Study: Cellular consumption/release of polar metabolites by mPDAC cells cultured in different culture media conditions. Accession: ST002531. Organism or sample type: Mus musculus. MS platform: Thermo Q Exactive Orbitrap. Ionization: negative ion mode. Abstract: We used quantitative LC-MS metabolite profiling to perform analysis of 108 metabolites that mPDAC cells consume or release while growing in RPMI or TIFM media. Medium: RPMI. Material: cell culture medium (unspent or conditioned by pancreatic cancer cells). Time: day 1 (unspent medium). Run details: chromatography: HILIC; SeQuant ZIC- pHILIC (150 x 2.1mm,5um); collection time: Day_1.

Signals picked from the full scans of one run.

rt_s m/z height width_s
69 540.835 1.7e4 46
70 132.031 1.8e4 7
71 335.008 1.8e4 7
72 104.004 2.2e4 10
72 206.951 2.1e4 77
74 89.025 2.4e4 17
74 248.082 2.1e4 33
75 94.994 2.2e4 28
79 76.971 1.0e5 6
80 162.961 2.2e4 40
81 105.937 3.5e4 92
81 145.985 2.4e4 6
82 114.936 2.5e4 5
82 133.925 2.2e4 17
82 261.060 1.7e4 10
85 424.043 2.4e4 9
86 411.093 4.7e4 89
86 485.137 2.4e4 35
88 154.949 4.5e4 29
88 162.961 2.2e4 19
88 104.004 2.1e4 26
89 499.152 2.5e4 17
92 174.956 4.4e4 53
92 424.003 2.6e4 9
92 420.858 2.2e4 11
93 260.931 1.9e4 33
94 137.942 2.5e4 61
96 94.990 1.8e4 19
97 115.921 2.6e4 17
97 310.904 2.0e4 33
97 302.930 1.9e4 22
98 93.010 2.4e4 7
99 254.884 6.1e4 91
100 208.936 4.4e4 12
102 80.917 2.4e4 13
103 116.026 2.0e4 30
104 140.920 2.2e4 19
104 210.933 1.9e4 33
105 182.962 2.9e4 8
108 916.612 4.5e4 5
108 221.156 4.0e4 5
108 869.680 3.8e4 4
108 132.869 3.7e4 6
108 166.995 2.8e4 7
109 906.712 1.2e5 8
109 902.680 7.9e4 7
109 123.990 6.0e4 8
110 787.661 2.0e5 15
110 809.692 8.6e4 7
110 138.039 5.3e4 6
111 752.644 1.8e5 24
111 638.100 1.7e5 6
111 878.687 1.5e5 12
111 904.695 1.4e5 8
111 775.625 1.4e5 19
111 662.389 1.1e5 5
111 316.183 1.0e5 6
112 165.042 1.3e5 14
113 751.633 2.1e5 9
113 239.061 1.4e5 12
113 273.631 1.2e5 12
115 210.348 1.9e5 12
115 423.932 1.7e5 3
115 875.668 1.6e5 23
115 353.203 1.4e5 17
115 350.365 1.4e5 20
115 337.208 1.3e5 16
115 271.321 1.3e5 5
115 211.732 1.2e5 6
115 168.752 1.2e5 20
115 192.224 1.1e5 10
115 79.105 1.0e5 17
115 98.811 1.0e5 21
115 201.636 9.6e4 15
115 138.028 8.2e4 6
115 98.814 7.9e4 24
116 92.470 1.5e5 16
116 294.400 1.4e5 21
116 797.735 1.4e5 13
116 668.589 1.4e5 10
116 523.368 1.4e5 9
116 312.354 1.3e5 8
116 133.055 1.2e5 17
116 221.007 1.2e5 17
116 264.922 1.2e5 17
116 128.692 1.2e5 17
116 146.693 1.2e5 10
116 165.602 1.1e5 15
116 97.521 1.1e5 20
116 115.976 1.0e5 20
116 78.766 1.0e5 10
116 98.807 1.0e5 14
116 85.201 9.9e4 20
116 107.594 9.8e4 24
116 138.031 9.7e4 20
116 94.774 9.4e4 16
116 88.788 9.1e4 8
116 74.232 7.5e4 7
117 523.384 1.9e5 12
117 188.418 1.6e5 15
117 119.312 1.5e5 17
117 184.704 1.4e5 16
117 152.924 1.3e5 16
117 585.514 1.3e5 12
117 230.305 1.3e5 16
117 162.539 1.2e5 16
117 327.236 1.2e5 14
117 245.159 1.2e5 20
117 227.528 1.2e5 20
117 287.176 1.1e5 19
117 176.458 1.1e5 12
117 85.250 1.1e5 15
117 77.288 1.1e5 13
117 89.206 1.1e5 19
117 109.794 1.1e5 19
117 98.823 1.1e5 12
117 91.041 9.5e4 12
117 149.316 9.3e4 12
117 99.418 8.6e4 19
117 78.090 8.4e4 12
117 86.021 8.4e4 17
117 85.186 7.7e4 10
118 271.289 2.0e5 16
118 301.241 1.9e5 17
118 307.197 1.8e5 13
118 350.359 1.7e5 14
118 159.583 1.7e5 8
118 216.295 1.6e5 16
118 283.312 1.6e5 16
118 232.614 1.5e5 19
118 384.525 1.4e5 20
118 80.012 1.4e5 270
118 115.603 1.3e5 6
118 360.120 1.3e5 17
118 254.238 1.3e5 13
118 877.682 1.2e5 13
118 192.244 1.2e5 19
118 74.230 1.2e5 13
118 85.217 1.1e5 8
118 144.137 1.1e5 23
118 96.133 1.1e5 17
118 433.159 1.1e5 15
118 72.690 1.1e5 15
118 104.413 1.1e5 21
118 158.589 1.1e5 20
118 72.391 1.0e5 17
118 75.477 1.0e5 17
118 113.227 1.0e5 9
118 87.592 9.9e4 21
118 197.527 9.7e4 21
118 85.194 9.6e4 17
118 80.141 9.5e4 20
118 74.212 8.9e4 19
118 137.981 8.8e4 10
118 73.602 8.7e4 23
118 86.409 8.5e4 20
118 133.802 8.5e4 9
118 74.225 8.1e4 19
119 335.049 2.0e5 6
119 159.466 1.6e5 13
119 250.853 1.4e5 8
119 256.743 1.4e5 19
119 138.036 1.3e5 6
119 237.872 1.2e5 17
119 469.739 1.1e5 12
119 109.239 1.1e5 9
119 74.844 1.0e5 10
119 102.876 1.0e5 14
119 115.981 1.0e5 19
119 82.637 1.0e5 17
119 173.090 9.9e4 19
119 81.197 9.3e4 17
119 108.137 9.3e4 16
119 117.436 8.5e4 15
119 85.208 8.0e4 13
120 376.318 2.0e5 20
120 423.938 1.8e5 10
120 387.187 1.8e5 15
120 385.181 1.8e5 13
120 167.034 1.2e5 13
120 368.250 1.2e5 12
120 121.884 1.1e5 21
120 98.820 1.0e5 6
120 138.037 9.7e4 8
120 97.989 8.5e4 22
122 312.995 2.0e5 14
122 169.100 1.3e5 84
122 205.874 1.3e5 17
122 74.219 1.2e5 6
122 301.904 1.2e5 20
122 411.494 1.2e5 21
122 119.946 1.2e5 16
122 253.219 1.2e5 22
122 224.290 1.1e5 8
122 130.846 1.1e5 20
122 436.950 1.0e5 13
122 115.978 9.1e4 8
122 74.173 9.1e4 7
122 149.317 9.1e4 14
122 105.986 8.5e4 22
122 77.757 6.7e4 16
123 159.585 1.8e5 21
123 258.243 1.7e5 19
123 410.225 1.5e5 9
123 586.760 1.1e5 21
123 136.087 1.1e5 15
123 85.196 9.7e4 10
124 159.468 1.7e5 10
124 355.269 1.4e5 13
124 269.124 1.3e5 12
124 93.443 7.9e4 7
125 291.081 1.3e5 8
125 796.625 1.3e5 9
126 238.130 1.4e5 34
126 482.298 1.2e5 9
126 98.827 9.3e4 8
126 115.990 9.0e4 14
126 780.665 6.2e4 10
127 544.351 1.5e5 9
127 506.357 7.4e4 10
127 74.211 4.3e4 10
129 123.903 1.6e5 33
129 255.256 1.4e5 8
129 479.288 1.3e5 5
129 553.816 1.3e5 9
129 269.141 1.2e5 7
129 377.203 1.0e5 13
129 334.905 8.4e4 5
129 105.001 7.9e4 145
129 826.663 7.2e4 11
129 181.055 5.1e4 8
129 133.993 4.8e4 21
129 74.230 3.9e4 8
130 451.257 1.8e5 16
130 255.272 1.5e5 9
130 248.082 1.3e5 12
130 606.417 5.2e4 14
130 279.126 4.5e4 9
131 76.971 1.1e5 10
131 130.993 8.6e4 6
131 134.896 5.0e4 22
132 96.978 1.6e5 80
132 92.035 5.5e4 12
132 211.099 4.7e4 21
132 91.031 4.6e4 32
133 171.140 1.8e5 14
133 165.042 1.3e5 12
133 77.015 7.6e4 11
133 332.907 6.3e4 7
133 216.297 5.8e4 7
133 201.024 5.4e4 12
133 90.447 3.1e4 11
133 115.983 2.9e4 9
136 556.330 1.7e5 22
136 499.359 1.4e5 22
136 511.224 1.1e5 28
136 539.255 9.6e4 20
136 183.969 9.1e4 286
136 91.041 7.6e4 15
136 778.650 6.7e4 9
136 166.995 4.0e4 9
136 264.923 3.5e4 11
136 221.083 3.4e4 7
136 127.898 3.0e4 5
137 890.744 4.5e4 11
137 141.925 4.3e4 46
137 88.005 3.9e4 14
137 473.352 3.0e4 7
137 78.766 2.1e4 5
138 865.191 4.2e4 12
139 403.023 5.0e4 7
139 244.966 4.6e4 12
139 721.569 3.1e4 9
139 423.932 3.0e4 25
139 128.998 2.6e4 27
140 149.996 4.1e4 60
140 751.633 4.0e4 11
140 143.036 4.0e4 12
140 427.265 3.5e4 9
140 138.022 3.1e4 11
140 143.072 2.9e4 18
141 448.310 1.4e5 13
141 343.215 5.4e4 11
141 142.918 4.0e4 39
141 469.740 2.9e4 6
143 277.020 2.1e5 9
143 242.178 1.4e5 11
143 115.004 4.1e4 17
143 350.358 3.7e4 13
143 195.081 3.0e4 9
143 782.683 2.7e4 9
143 146.026 1.7e4 10
144 487.277 4.7e4 9
144 454.284 4.6e4 11
144 98.025 3.8e4 13
144 94.978 2.7e4 11
144 874.660 2.3e4 6
144 113.025 2.2e4 17
144 273.103 1.9e4 11
145 351.036 2.1e5 11
145 159.086 1.1e5 9
145 117.020 6.0e4 41
145 449.313 3.6e4 11
145 475.271 2.8e4 15
145 164.979 2.4e4 7
145 93.010 2.3e4 13
145 85.205 1.8e4 11
146 129.093 1.2e5 8
146 171.104 3.6e4 11
146 115.921 2.7e4 16
146 107.051 1.8e4 6
147 238.110 4.8e4 20
147 294.181 2.8e4 12
147 181.065 2.8e4 5
147 292.202 2.4e4 12
147 292.194 2.1e4 7
147 117.057 1.7e4 49
149 297.137 1.9e5 8
149 190.146 6.0e4 7
149 285.128 4.3e4 8
149 130.052 2.4e4 45
150 115.077 1.2e5 7
150 154.089 5.7e4 8
150 565.255 4.1e4 14
150 226.020 3.4e4 13
150 140.979 2.1e4 64
150 341.182 1.8e4 8
151 129.057 1.4e5 12
151 207.014 8.6e4 8
151 192.947 4.5e4 6
151 172.072 3.5e4 10
151 372.159 3.3e4 7
151 149.062 3.1e4 13
151 144.963 2.8e4 8
151 135.077 2.5e4 6
151 206.084 1.9e4 8
152 131.036 3.4e4 55
152 157.088 2.3e4 16
152 242.105 2.2e4 18
152 185.083 2.1e4 18
152 335.021 2.0e4 7
152 223.110 2.0e4 8
153 215.094 2.2e4 18
155 411.093 4.1e4 31
155 201.115 3.1e4 27
155 171.068 2.4e4 40
156 117.930 1.2e5 81
156 114.935 5.6e4 53
156 112.986 5.2e4 14
156 145.050 5.1e4 11
156 80.917 3.7e4 60
156 81.046 2.0e4 30
156 90.972 1.9e4 22
156 174.963 1.8e4 28
157 184.063 3.6e4 30
157 227.131 3.5e4 19
157 239.999 2.9e4 14
157 187.063 2.2e4 14
158 170.998 2.2e5 80
158 199.009 3.5e4 16
158 78.919 3.0e4 31
158 414.879 2.7e4 47
159 135.046 6.8e4 14
159 140.073 2.7e4 43
159 233.926 2.3e4 24
159 164.037 2.1e4 35
159 172.099 2.0e4 16
159 141.020 1.8e4 8
161 213.965 5.6e4 14
161 162.961 3.4e4 17
161 116.908 2.8e4 13
161 294.906 2.4e4 34
161 194.941 2.1e4 35
161 865.162 2.1e4 7
161 343.066 1.8e4 34
162 208.936 1.2e5 37
162 174.956 7.2e4 39
162 118.928 3.4e4 48
162 236.955 1.9e4 31
162 197.905 1.8e4 50
163 173.959 1.1e5 37
163 203.004 3.6e4 13
163 118.905 3.4e4 11
163 270.891 3.1e4 46
163 242.009 2.7e4 11
163 424.048 2.7e4 6
163 195.090 2.5e4 10
163 137.025 2.5e4 30
163 189.078 2.1e4 28
163 331.002 1.7e4 40
164 76.971 1.2e5 37
164 179.013 5.4e4 15
164 146.988 2.7e4 10
164 192.068 2.5e4 13
164 157.052 2.3e4 33
164 93.010 1.8e4 21
164 94.994 1.7e4 18
165 232.926 1.1e5 34
165 196.905 1.0e5 44
165 210.933 6.2e4 31
